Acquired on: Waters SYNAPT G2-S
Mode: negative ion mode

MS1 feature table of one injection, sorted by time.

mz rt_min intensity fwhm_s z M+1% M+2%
311.035 1.57 4.9e2 15 - - -
307.061 1.57 4.1e2 15 - - -
212.001 1.57 2.6e2 45 - - -
229.117 1.65 2.2e3 20 - - -
269.076 1.65 1.4e3 20 - - -
234.990 1.65 1.2e3 20 - - -
290.031 1.65 1.1e3 21 - - -
203.996 1.65 1.1e3 16 - - -
143.034 1.65 1.0e3 36 - - -
174.955 1.65 4.9e2 36 - - -
467.071 1.65 4.5e2 23 - - -
215.052 1.65 2.7e2 20 - - -
246.042 1.71 2.4e3 17 - - -
317.047 1.71 1.8e3 21 - - -
160.061 1.71 1.5e3 21 - - -
231.096 1.71 9.7e2 20 - - -
210.037 1.71 8.6e2 23 - - -
220.063 1.79 2.4e3 17 - - -
307.045 1.79 1.1e3 21 - - -
188.091 1.79 1.1e3 20 - - -
326.083 1.79 1.0e3 17 - - -
141.019 1.79 6.5e2 25 - - -
445.090 1.85 2.2e3 20 - - -
152.035 1.85 2.0e3 29 - - -
294.062 1.85 1.5e3 24 - - -
246.006 1.85 1.4e3 17 - - -
300.035 1.85 9.1e2 25 - - -
359.092 1.93 2.2e3 37 - - -
395.024 1.93 1.9e3 29 - - -
355.061 1.93 1.7e3 16 - - -
387.087 1.93 1.6e3 20 - - -
266.067 1.93 1.0e3 25 - - -
260.021 1.93 9.7e2 17 - - -
171.066 1.93 9.1e2 37 - - -
124.040 1.93 7.9e2 20 - - -
101.024 1.93 5.6e2 29 - - -
153.055 1.99 2.4e3 49 - - -
264.089 1.99 2.1e3 16 - - -
342.126 1.99 1.8e3 17 - - -
389.102 1.99 1.8e3 24 - - -
